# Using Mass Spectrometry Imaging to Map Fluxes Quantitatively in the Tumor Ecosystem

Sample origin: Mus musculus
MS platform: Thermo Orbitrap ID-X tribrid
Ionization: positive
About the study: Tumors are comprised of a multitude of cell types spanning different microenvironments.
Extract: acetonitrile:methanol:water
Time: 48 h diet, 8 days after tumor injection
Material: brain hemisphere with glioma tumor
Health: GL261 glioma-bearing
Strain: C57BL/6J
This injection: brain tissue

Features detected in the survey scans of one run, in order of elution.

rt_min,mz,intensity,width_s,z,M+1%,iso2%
7.29,190.107,1.7e4,14,-,-,-
7.29,203.085,1.3e4,24,-,-,-
7.29,358.876,8.9e3,9,-,-,-
7.29,104.107,8.2e3,18,-,-,-
7.29,567.970,8.1e3,18,-,-,-
7.29,125.000,8.1e3,18,-,-,-
7.29,324.052,7.2e3,18,-,-,-
7.29,372.045,6.2e3,11,-,-,-
7.29,488.003,4.2e3,11,-,-,-
7.29,149.023,3.2e3,18,-,-,-
7.29,85.040,3.2e3,27,-,-,-
7.32,104.037,2.6e4,29,-,-,-
7.32,146.119,2.3e4,13,-,-,-
7.32,279.048,1.4e4,9,-,-,-
7.32,422.979,1.4e4,20,-,-,-
7.32,186.078,1.2e4,16,-,-,-
7.32,401.918,1.0e4,14,-,-,-
7.32,219.098,9.5e3,7,-,-,-
7.32,221.077,5.1e3,18,-,-,-
7.32,810.601,4.2e3,18,-,-,-
7.35,98.984,6.2e4,11,-,-,-
7.35,299.970,3.1e4,23,-,-,-
7.35,788.616,1.5e4,32,-,-,-
7.35,233.108,1.1e4,11,-,-,-
7.35,114.091,9.7e3,18,-,-,-
7.35,293.084,8.5e3,9,-,-,-
7.35,88.076,7.5e3,14,-,-,-
7.35,422.123,6.7e3,7,-,-,-
7.35,205.082,6.7e3,7,-,-,-
7.35,343.012,6.2e3,11,-,-,-
7.35,439.903,5.8e3,14,-,-,-
7.35,152.071,5.6e3,102,-,-,-
7.35,89.115,5.3e3,9,-,-,-
7.35,198.953,5.3e3,13,-,-,-
7.35,233.059,4.7e3,20,-,-,-
7.38,734.570,5.3e4,24,1,42,12
7.38,194.085,3.9e4,29,1,10,-
7.38,760.585,3.8e4,22,1,50,-
7.38,309.094,3.7e4,16,-,-,-
7.38,731.606,3.3e4,37,1,51,-
7.38,170.092,2.9e4,55,1,8,-
7.38,402.056,2.6e4,9,-,-,-
7.38,109.028,2.4e4,5,-,-,-
7.38,256.928,2.0e4,11,-,-,-
7.38,176.962,1.9e4,5,-,-,-
7.38,158.154,1.8e4,16,-,-,-
7.38,134.045,1.6e4,13,-,-,-
7.38,220.004,1.5e4,13,-,-,-
7.38,86.096,1.4e4,9,-,-,-
7.38,261.037,1.1e4,11,-,-,-
7.38,116.071,1.0e4,14,-,-,-
7.38,120.065,1.0e4,11,-,-,-
7.38,278.910,9.8e3,11,-,-,-
7.38,145.050,9.0e3,15,-,-,-
7.38,284.080,8.8e3,15,-,-,-
7.38,88.039,8.6e3,13,-,-,-
7.38,316.895,7.8e3,15,-,-,-
7.38,321.952,7.7e3,18,-,-,-
7.38,214.099,7.7e3,9,-,-,-
7.38,365.010,7.6e3,7,-,-,-
7.38,325.160,7.2e3,7,-,-,-
7.38,145.133,7.2e3,9,-,-,-
7.38,103.075,6.9e3,39,-,-,-
7.38,763.604,6.5e3,29,-,-,-
7.38,396.861,6.3e3,11,-,-,-
7.38,185.070,5.8e3,33,-,-,-
7.38,101.071,5.6e3,26,-,-,-
7.38,171.149,4.5e3,50,-,-,-
7.38,792.555,4.4e3,11,-,-,-
7.38,126.055,4.4e3,47,-,-,-
7.38,138.066,4.2e3,20,-,-,-
7.38,424.038,4.2e3,9,-,-,-
7.38,247.042,4.0e3,9,-,-,-
7.38,127.039,3.9e3,11,-,-,-
7.38,116.036,3.4e3,13,-,-,-
7.38,127.050,2.9e3,11,-,-,-
7.41,383.116,6.2e4,13,1,16,-
7.41,283.019,6.1e4,9,-,-,-
7.41,171.113,6.0e4,128,-,-,-
7.41,243.026,2.8e4,20,-,-,-
7.41,562.155,2.3e4,13,-,-,-
7.41,138.091,1.8e4,29,-,-,-
7.41,90.091,1.2e4,13,-,-,-
7.41,281.030,1.1e4,11,-,-,-
7.41,207.005,8.4e3,7,-,-,-
7.41,219.026,7.6e3,11,-,-,-
7.41,437.124,6.6e3,7,-,-,-
7.41,131.118,6.6e3,18,-,-,-
7.41,254.939,5.0e3,13,-,-,-
7.41,142.948,3.8e3,9,-,-,-
7.41,222.149,3.7e3,28,-,-,-
7.44,262.051,5.2e4,32,-,-,-
7.44,308.086,2.8e4,15,1,21,42
7.44,81.044,2.3e4,9,-,-,-
7.44,588.087,2.0e4,9,-,-,-
7.44,285.121,1.7e4,15,-,-,-
7.44,148.058,1.4e4,9,-,-,-
7.44,389.132,9.4e3,15,-,-,-
7.44,74.096,8.8e3,23,-,-,-
7.44,290.146,5.4e3,9,-,-,-
7.44,74.060,5.2e3,20,-,-,-
7.44,707.097,5.0e3,7,-,-,-
7.44,665.583,5.0e3,15,-,-,-
7.44,800.660,4.5e3,24,-,-,-
7.44,451.167,4.4e3,9,-,-,-
7.44,182.190,3.5e3,9,-,-,-
7.44,298.993,3.5e3,7,-,-,-
7.44,124.039,3.1e3,13,-,-,-
7.47,110.070,2.0e4,9,-,-,-
7.47,469.050,1.5e4,9,-,-,-
7.47,191.066,1.4e4,9,-,-,-
7.47,762.600,1.3e4,37,-,-,-
7.47,124.087,1.1e4,20,-,-,-
7.47,179.049,1.1e4,20,-,-,-
7.47,277.053,8.9e3,11,-,-,-
7.47,132.102,8.1e3,26,-,-,-
7.47,380.112,7.1e3,9,-,-,-
7.47,262.046,6.1e3,18,-,-,-
7.47,360.996,5.8e3,13,-,-,-
7.47,423.118,5.7e3,8,-,-,-
7.47,258.145,2.7e3,13,-,-,-
7.50,346.041,2.9e4,11,-,-,-
7.50,173.477,2.3e4,29,-,-,-
7.50,86.096,7.0e3,10,-,-,-
7.50,329.157,5.4e3,8,-,-,-
7.50,316.904,5.2e3,15,-,-,-
7.50,330.073,5.0e3,42,-,-,-
7.50,198.037,4.5e3,11,-,-,-
7.50,139.123,3.3e3,17,-,-,-
7.54,203.085,1.4e4,19,-,-,-
7.54,262.140,8.2e3,19,-,-,-
7.54,84.081,7.7e3,8,-,-,-
7.54,484.117,7.1e3,9,-,-,-
7.54,226.180,6.4e3,106,-,-,-
7.54,304.161,6.1e3,13,-,-,-
7.54,443.134,4.5e3,8,-,-,-
7.54,300.892,4.5e3,13,-,-,-
7.54,380.858,4.3e3,9,-,-,-
7.54,151.087,2.6e3,16,-,-,-
7.57,219.005,3.2e4,10,-,-,-
7.57,104.037,2.2e4,33,-,-,-
7.57,130.159,1.8e4,19,-,-,-
7.57,142.948,8.7e3,17,-,-,-
7.57,220.925,7.5e3,11,-,-,-
7.57,298.097,7.1e3,15,-,-,-
7.57,106.086,5.7e3,28,-,-,-
7.57,160.097,5.6e3,94,-,-,-
7.57,261.121,2.8e3,11,-,-,-
7.60,103.131,1.7e4,23,-,-,-
7.60,273.037,1.5e4,12,-,-,-
7.60,121.086,1.3e4,17,-,-,-
7.60,313.029,1.2e4,12,-,-,-
7.60,237.016,1.1e4,8,-,-,-
7.60,74.096,9.4e3,11,-,-,-
7.60,145.105,9.1e3,10,-,-,-
7.60,255.131,9.0e3,8,-,-,-
7.60,223.071,8.7e3,10,-,-,-
7.60,234.149,8.5e3,15,-,-,-
7.60,250.093,8.1e3,13,-,-,-
7.60,343.040,7.7e3,8,-,-,-
7.60,376.971,4.0e3,8,-,-,-
7.63,278.994,3.6e4,12,-,-,-
7.63,84.081,2.9e4,10,-,-,-
7.63,303.048,2.7e4,10,-,-,-
7.63,233.144,2.4e4,12,-,-,-
7.63,245.027,2.4e4,12,-,-,-
7.63,105.045,2.4e4,44,-,-,-
7.63,80.049,2.3e4,44,-,-,-
7.63,144.101,2.1e4,15,-,-,-
7.63,280.990,1.8e4,12,-,-,-
7.63,276.155,1.6e4,15,-,-,-
7.63,245.057,1.4e4,10,-,-,-
7.63,90.091,1.4e4,15,-,-,-
7.63,611.026,1.2e4,10,-,-,-
7.63,89.060,8.4e3,25,-,-,-
7.63,240.071,8.1e3,8,-,-,-
7.63,130.086,6.6e3,30,-,-,-
7.63,199.180,5.1e3,25,-,-,-
7.63,134.027,4.4e3,12,-,-,-
7.63,126.091,3.2e3,23,-,-,-
7.66,589.044,5.3e4,11,1,21,-
7.66,422.036,2.5e4,23,-,-,-
7.66,567.063,2.4e4,10,-,-,-
7.66,93.045,1.8e4,13,-,-,-
7.66,114.091,1.1e4,19,-,-,-
7.66,219.134,1.1e4,11,-,-,-
7.66,97.028,1.0e4,8,-,-,-
7.66,502.986,9.2e3,8,-,-,-
7.66,116.071,8.6e3,15,-,-,-
7.66,665.039,7.0e3,10,-,-,-
7.66,307.032,5.1e3,17,-,-,-
7.70,364.056,3.8e4,13,-,-,-
7.70,95.060,1.4e4,25,-,-,-
7.70,290.146,5.4e3,10,-,-,-
7.70,191.091,5.4e3,101,-,-,-
7.70,483.015,5.3e3,13,-,-,-
7.70,274.971,4.7e3,8,-,-,-
7.70,173.081,4.7e3,59,-,-,-
7.70,269.107,4.7e3,10,-,-,-
7.70,733.613,4.6e3,34,-,-,-
